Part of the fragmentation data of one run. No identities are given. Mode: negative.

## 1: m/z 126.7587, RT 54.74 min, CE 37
126.9054 (100), 127.0518 (1)

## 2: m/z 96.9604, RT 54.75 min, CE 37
96.9603 (100), 72.3925 (7), 79.9577 (4), 81.1387 (3), 82.1694 (3)

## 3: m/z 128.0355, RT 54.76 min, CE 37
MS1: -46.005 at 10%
128.0357 (100), 113.3370 (19), 73.0226 (18), 52.0322 (16)

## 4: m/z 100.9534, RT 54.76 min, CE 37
84.9514 (100)

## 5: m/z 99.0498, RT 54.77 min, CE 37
82.9544 (100)

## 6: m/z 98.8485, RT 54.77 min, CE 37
82.9544 (100)

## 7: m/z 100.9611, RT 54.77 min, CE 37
84.9514 (100)

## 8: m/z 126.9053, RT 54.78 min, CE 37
126.9054 (100)

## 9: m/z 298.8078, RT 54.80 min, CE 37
126.9053 (100), 58.1964 (47), 191.6210 (47), 88.5612 (46), 121.2622 (45), 76.6710 (42), 129.1303 (42), 173.6941 (41), 186.6819 (41), 50.9959 (41)

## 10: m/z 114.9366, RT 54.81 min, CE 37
114.9367 (100), 70.0685 (2), 63.1487 (2), 99.9864 (2)

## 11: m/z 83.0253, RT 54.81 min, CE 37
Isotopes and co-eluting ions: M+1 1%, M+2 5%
83.0253 (100), 72.7039 (5), 72.7075 (5), 75.3680 (5), 57.4827 (4), 55.3535 (4)

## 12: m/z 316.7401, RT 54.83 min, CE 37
316.7404 (100), 126.9057 (17), 81.8699 (2), 63.9379 (2)

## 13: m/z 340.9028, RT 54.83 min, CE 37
126.9054 (100), 260.9024 (10), 248.4090 (7), 147.5384 (7), 71.6743 (7), 152.7530 (7), 94.3539 (7), 69.4284 (6)

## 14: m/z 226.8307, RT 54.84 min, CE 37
99.9260 (100), 226.8309 (94), 71.0483 (11), 173.8858 (2)

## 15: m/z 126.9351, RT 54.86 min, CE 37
126.9053 (100), 127.0485 (1)

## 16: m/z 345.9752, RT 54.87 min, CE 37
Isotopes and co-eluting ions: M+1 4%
100.9462 (100), 71.0575 (41), 216.2621 (10), 67.0228 (8), 154.9908 (8)

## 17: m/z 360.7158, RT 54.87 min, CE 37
360.7162 (100), 126.9054 (69), 321.7290 (5), 219.9136 (5)

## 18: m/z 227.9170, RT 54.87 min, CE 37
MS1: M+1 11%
100.9261 (100), 126.9053 (48), 89.0612 (22)

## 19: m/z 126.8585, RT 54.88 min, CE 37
126.9054 (100)

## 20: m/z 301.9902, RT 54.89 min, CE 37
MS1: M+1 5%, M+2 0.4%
126.9055 (100), 72.4160 (8), 67.7635 (4), 147.0336 (4), 106.2149 (4), 79.4329 (4), 120.6391 (4), 125.1994 (3)

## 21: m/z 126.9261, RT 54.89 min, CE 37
126.9052 (100), 127.0492 (1)

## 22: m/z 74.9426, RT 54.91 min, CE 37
72.9933 (100), 71.9683 (9)

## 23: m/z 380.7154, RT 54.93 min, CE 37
126.9053 (100), 380.7157 (13)

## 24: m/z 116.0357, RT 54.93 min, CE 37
97.6193 (100), 72.7968 (96)

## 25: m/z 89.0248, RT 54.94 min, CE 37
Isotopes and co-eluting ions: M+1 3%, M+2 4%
89.0246 (100), 72.5241 (33), 51.9171 (20), 63.1222 (19), 58.9503 (19), 70.4846 (19), 55.6181 (18), 72.6233 (17), 56.1730 (16)

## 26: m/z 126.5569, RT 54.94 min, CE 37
126.9054 (100), 127.0498 (1)

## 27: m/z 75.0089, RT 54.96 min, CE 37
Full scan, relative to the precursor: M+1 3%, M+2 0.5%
75.0090 (100), 72.9934 (7)

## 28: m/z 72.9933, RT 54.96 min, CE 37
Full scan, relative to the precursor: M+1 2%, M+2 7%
72.9934 (100), 62.3585 (16), 64.5554 (15)

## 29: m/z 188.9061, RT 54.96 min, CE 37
174.8907 (100), 81.9046 (17), 86.7794 (16), 75.8462 (15)

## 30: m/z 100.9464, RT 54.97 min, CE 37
100.9464 (100), 84.9514 (4)

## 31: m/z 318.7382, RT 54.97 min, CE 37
318.7386 (100), 126.9053 (28), 71.0199 (27), 224.2543 (4), 96.0784 (4)

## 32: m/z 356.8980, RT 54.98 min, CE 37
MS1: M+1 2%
126.9054 (100)

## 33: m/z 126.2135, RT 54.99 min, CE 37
72.4020 (100), 126.2112 (67), 77.3073 (61), 70.1774 (53), 54.6379 (50)

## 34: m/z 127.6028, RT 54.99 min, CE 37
74.8141 (100), 75.3001 (98), 70.8491 (93), 72.5847 (91), 107.0632 (89), 56.4628 (89), 109.3389 (87), 110.2753 (87), 83.6449 (87), 124.4431 (86)

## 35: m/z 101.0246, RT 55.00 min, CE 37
84.9515 (100)

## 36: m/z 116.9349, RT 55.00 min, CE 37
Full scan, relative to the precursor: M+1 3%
116.9351 (100), 73.0297 (24), 87.0367 (5), 50.0139 (4)

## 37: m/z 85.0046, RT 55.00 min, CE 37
85.0047 (100), 75.4429 (20), 51.2622 (18), 56.6778 (17), 77.9446 (17), 53.8310 (16)

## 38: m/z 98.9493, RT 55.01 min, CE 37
98.9493 (100), 82.9544 (4)

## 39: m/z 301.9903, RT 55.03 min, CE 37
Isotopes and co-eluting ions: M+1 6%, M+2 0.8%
126.9054 (100), 102.0562 (3)

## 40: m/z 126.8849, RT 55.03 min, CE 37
126.9054 (100), 127.0491 (1)

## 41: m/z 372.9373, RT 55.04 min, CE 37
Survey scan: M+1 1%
126.9054 (100)

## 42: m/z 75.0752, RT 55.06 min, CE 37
72.9933 (100), 75.0748 (8)

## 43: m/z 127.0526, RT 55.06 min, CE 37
126.9054 (100), 127.0516 (1)

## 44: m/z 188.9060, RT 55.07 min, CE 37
126.9053 (100), 69.0550 (77), 63.0410 (75), 138.9045 (57)

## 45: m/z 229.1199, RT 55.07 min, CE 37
229.1207 (100), 85.0299 (67), 190.4679 (49), 164.7279 (45), 151.1194 (43), 70.7504 (41), 80.3131 (38), 52.6456 (36)

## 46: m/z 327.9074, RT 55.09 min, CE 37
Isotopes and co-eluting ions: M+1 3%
126.9054 (100)

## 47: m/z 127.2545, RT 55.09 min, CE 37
126.9055 (100), 127.0487 (1)

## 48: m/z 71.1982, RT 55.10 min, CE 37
63.8063 (100), 51.8506 (84)

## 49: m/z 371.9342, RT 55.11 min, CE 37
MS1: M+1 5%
126.9054 (100)

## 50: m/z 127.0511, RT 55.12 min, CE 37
126.9054 (100)

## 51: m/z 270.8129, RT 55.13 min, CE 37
126.9054 (100), 270.8133 (3)

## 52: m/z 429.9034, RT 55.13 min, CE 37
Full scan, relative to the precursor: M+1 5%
126.9054 (100), 102.0565 (3)

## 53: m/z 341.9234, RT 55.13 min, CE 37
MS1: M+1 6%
126.9054 (100)

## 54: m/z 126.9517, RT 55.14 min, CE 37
126.9054 (100)

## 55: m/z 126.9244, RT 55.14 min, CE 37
126.9055 (100)

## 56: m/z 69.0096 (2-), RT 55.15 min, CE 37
69.0096 (100), 64.9569 (62), 93.1551 (54), 82.4216 (54), 116.5311 (52), 112.9813 (49), 73.2229 (49), 122.6034 (46)

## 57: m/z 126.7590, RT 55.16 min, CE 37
126.9055 (100)

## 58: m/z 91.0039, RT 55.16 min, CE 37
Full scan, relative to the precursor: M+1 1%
73.1470 (100), 65.4813 (61), 81.0540 (60)

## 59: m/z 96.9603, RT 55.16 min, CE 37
96.9604 (100), 79.9574 (6), 50.7224 (3), 86.7890 (3), 74.7278 (3), 72.8469 (3), 54.4755 (3)

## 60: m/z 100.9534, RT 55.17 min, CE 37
84.9514 (100)

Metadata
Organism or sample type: Mus musculus
MS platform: Thermo Q Exactive Plus Orbitrap
Study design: Primary hepatocytes from GLS2 knockout and wild-type mice were compared after a glutamine-free period and 60 min of glutamine resupply. The aim was to find metabolite features altered by GLS2 loss and to test a retention time prediction model for identifying them.
Run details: time: 60 min after glutamine; material: primary hepatocytes; genotype: wild type; treatment: 5 mM glutamine resupply after glutamine-free medium; chromatography: Other; HILICpak VT50 2D column (150 mm x 2.0 mm, 5 µm particle size, Shodex, Japan)
Project: GLS2KO vs WT mouse hepatocytes
